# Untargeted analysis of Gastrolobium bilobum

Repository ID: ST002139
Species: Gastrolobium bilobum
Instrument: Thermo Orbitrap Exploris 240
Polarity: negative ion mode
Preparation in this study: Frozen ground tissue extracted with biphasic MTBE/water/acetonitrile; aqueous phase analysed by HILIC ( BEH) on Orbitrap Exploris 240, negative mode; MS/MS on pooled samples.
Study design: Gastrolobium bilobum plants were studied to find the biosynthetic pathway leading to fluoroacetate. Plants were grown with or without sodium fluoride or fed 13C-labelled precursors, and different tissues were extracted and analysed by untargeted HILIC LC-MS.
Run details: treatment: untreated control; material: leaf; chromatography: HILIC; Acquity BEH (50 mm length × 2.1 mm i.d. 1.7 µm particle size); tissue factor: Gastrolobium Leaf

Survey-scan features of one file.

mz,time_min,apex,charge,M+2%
111.0088,2.13,1.3e5,-,-
72.0091,2.13,1.1e5,-,-
143.9520,2.14,1.4e5,-,-
173.0091,2.14,1.3e5,-,-
100.9336,2.14,1.3e5,-,-
66.0098,2.14,1.3e5,-,-
493.0736,2.14,1.1e5,-,-
144.9235,2.14,1.0e5,-,-
118.0510,2.14,7.4e4,-,-
103.0037,2.14,5.8e4,-,-
129.0193,2.14,5.9e5,-,-
175.9418,2.14,1.2e5,-,-
161.0455,2.14,9.8e4,-,-
186.9816,2.14,9.7e4,-,-
160.0252,2.14,7.2e4,-,-
228.9866,2.14,7.2e4,-,-
101.0244,2.14,6.8e4,-,-
345.0565,2.14,6.0e4,-,-
195.0333,2.14,5.4e4,-,-
114.0196,2.14,2.0e5,-,-
168.9710,2.14,1.0e5,-,-
105.0193,2.14,8.7e4,-,-
229.0015,2.14,7.6e4,-,-
297.0316,2.14,4.5e5,-,-
304.9314,2.14,9.7e4,-,-
85.0295,2.14,7.7e4,-,-
72.9931,2.14,4.7e4,-,-
483.1183,2.14,1.0e5,-,-
200.0371,2.14,9.6e4,-,-
301.0555,2.15,1.8e5,-,-
93.0206,2.15,1.7e5,-,-
449.0725,2.15,1.7e5,-,-
227.0597,2.15,1.1e5,-,-
273.0204,2.15,8.9e4,-,-
339.9615,2.15,8.3e4,-,-
281.9862,2.15,7.8e4,-,-
117.0193,2.15,7.8e4,-,-
229.0230,2.15,5.6e4,-,-
347.0522,2.15,4.9e4,-,-
439.1170,2.15,4.1e5,-,-
363.0245,2.15,3.4e5,-,-
404.0278,2.15,1.7e5,-,-
87.0087,2.15,1.5e5,-,-
517.0598,2.15,1.1e5,-,-
269.9798,2.15,1.0e5,-,-
333.0414,2.15,8.6e4,-,-
239.0652,2.15,7.6e4,-,-
344.9789,2.15,6.4e4,-,-
228.9447,2.15,5.0e4,-,-
353.0692,2.15,6.0e5,1,-
323.1097,2.15,2.5e5,-,-
163.0612,2.15,1.8e5,-,-
75.0087,2.15,1.8e5,-,-
135.0299,2.15,1.6e5,-,-
507.1043,2.15,1.4e5,-,-
593.1528,2.15,8.0e4,-,-
150.0489,2.15,6.5e4,-,-
57.0346,2.15,6.4e4,-,-
603.1079,2.15,6.1e4,-,-
213.9688,2.15,5.4e4,-,-
317.9797,2.15,2.4e5,-,-
189.0048,2.15,8.7e4,-,-
349.0364,2.15,7.5e4,-,-
194.0420,2.15,7.1e4,-,-
167.0227,2.15,6.4e4,-,-
375.0520,2.16,4.4e5,1,-
193.0603,2.16,1.2e5,-,-
231.9194,2.16,1.0e5,-,-
421.0565,2.16,8.4e4,-,-
88.0040,2.16,6.3e4,-,-
328.1240,2.16,5.7e4,-,-
393.0627,2.16,5.1e4,-,-
300.0814,2.16,5.0e5,1,-
102.0560,2.16,1.6e5,-,-
306.1418,2.16,8.2e4,-,-
408.8808,2.16,7.4e4,-,-
135.0425,2.16,5.1e4,-,-
128.0353,2.16,3.6e5,-,-
315.0811,2.16,3.3e5,-,-
174.0884,2.16,3.0e5,-,-
322.0633,2.16,3.0e5,-,-
286.9740,2.16,2.3e5,-,-
214.0333,2.16,2.1e5,-,-
337.0631,2.16,1.9e5,-,-
383.1197,2.16,1.8e5,-,-
332.0187,2.16,1.2e5,-,-
231.0234,2.16,1.1e5,-,-
254.0516,2.16,9.1e4,-,-
338.1094,2.16,9.1e4,-,-
476.0986,2.16,8.3e4,-,-
305.0492,2.16,7.5e4,-,-
486.0536,2.16,6.5e4,-,-
331.9842,2.17,1.4e5,-,-
236.0153,2.17,1.2e5,-,-
359.0448,2.17,8.2e4,-,-
245.9711,2.17,7.0e4,-,-
454.1174,2.17,6.6e4,-,-
344.0823,2.17,6.3e4,-,-
388.8755,2.17,5.9e4,-,-
431.0916,2.17,5.4e4,-,-
343.0457,2.17,5.0e4,-,-
390.8704,2.17,3.7e5,-,-
248.9218,2.17,7.4e4,-,-
126.9050,2.17,5.4e4,-,-
215.0327,2.17,4.7e5,-,-
217.0298,2.17,1.5e5,-,-
390.0505,2.17,8.0e4,-,-
278.0517,2.17,4.8e4,-,-
371.1196,2.17,3.2e5,1,-
293.0490,2.17,2.8e5,-,-
242.0518,2.17,2.6e5,-,-
401.1298,2.17,8.9e4,-,-
300.9202,2.17,5.9e4,-,-
418.1206,2.17,5.6e4,-,-
68.9958,2.18,9.9e4,-,-
273.9790,2.18,7.3e4,-,-
191.0449,2.18,5.2e4,-,-
216.0238,2.18,4.6e5,-,-
118.9926,2.18,2.0e5,-,-
335.0085,2.18,1.1e5,-,-
298.9582,2.18,7.4e4,-,-
431.0120,2.18,7.4e4,-,-
344.9641,2.18,5.5e4,-,-
267.0212,2.18,2.8e5,-,-
345.0916,2.18,1.3e5,-,-
230.9710,2.18,1.4e5,-,-
194.9887,2.18,5.3e4,-,-
237.0616,2.19,1.4e5,-,-
383.0825,2.19,1.2e5,-,-
305.0124,2.19,8.6e4,-,-
401.1417,2.19,7.8e4,-,-
252.0548,2.19,6.7e4,-,-
234.0233,2.19,6.2e4,-,-
276.9764,2.19,6.0e4,-,-
299.9192,2.19,3.6e5,-,-
332.0836,2.19,1.6e5,-,-
461.1510,2.19,1.0e5,-,-
416.0925,2.19,7.0e4,-,-
379.0840,2.19,5.1e4,-,-
269.0878,2.19,2.1e5,-,-
68.9958,2.19,8.1e4,-,-
473.1623,2.19,6.0e4,-,-
172.9580,2.19,4.8e4,-,-
377.0857,2.19,1.3e5,-,-
305.0644,2.19,1.2e5,-,-
93.0079,2.20,4.6e5,-,-
387.1145,2.20,3.2e5,1,-
404.1047,2.20,2.0e5,-,-
455.1020,2.20,6.6e4,-,-
238.8701,2.20,5.6e4,-,-
98.9067,2.20,4.9e4,-,-
201.1357,2.20,9.4e4,-,-
401.1302,2.20,9.4e4,-,-
418.1205,2.20,7.1e4,-,-
126.9050,2.21,6.0e4,-,-
68.9959,2.21,9.9e4,-,-
240.8709,2.21,6.1e4,-,-
398.0318,2.21,5.8e4,-,-
291.0472,2.21,4.9e4,-,-
525.1212,2.21,1.1e5,-,-
361.9819,2.21,7.5e4,-,-
227.0584,2.21,7.2e4,-,-
204.0855,2.21,6.7e4,-,-
484.0797,2.21,5.3e4,-,-
330.0444,2.22,4.6e5,1,-
158.0459,2.22,1.7e5,-,-
347.0347,2.22,1.2e5,-,-
226.9964,2.22,1.0e5,-,-
202.0358,2.22,1.1e5,-,-
254.0155,2.22,9.4e4,-,-
547.1029,2.22,8.0e4,-,-
429.9691,2.22,6.4e4,-,-
420.0143,2.22,5.6e4,-,-
305.0493,2.22,4.9e4,-,-
405.1022,2.22,4.7e4,-,-
243.0180,2.22,3.5e5,-,-
68.9959,2.22,9.9e4,-,-
352.0265,2.22,8.5e4,-,-
292.0054,2.22,6.4e4,-,-
317.0549,2.22,4.6e5,-,-
182.9779,2.22,9.1e4,-,-
457.1177,2.22,8.9e4,-,-
406.1203,2.23,2.2e5,1,-
379.1013,2.23,1.5e5,-,-
80.0016,2.23,5.3e4,-,-
389.1302,2.23,3.0e5,1,-
343.1246,2.23,1.3e5,-,-
155.8742,2.23,8.0e4,-,-
367.9066,2.23,1.1e5,-,-
250.0180,2.23,8.7e4,-,-
219.0147,2.23,5.5e4,-,-
233.0280,2.23,4.8e4,-,-
259.0435,2.23,2.6e5,-,-
276.0337,2.24,5.0e5,1,-
248.9604,2.24,1.8e5,-,-
258.9159,2.24,1.5e5,-,-
180.9730,2.24,1.4e5,-,-
326.9034,2.24,1.4e5,-,-
327.0308,2.24,7.4e4,-,-
142.8967,2.24,4.8e4,-,-
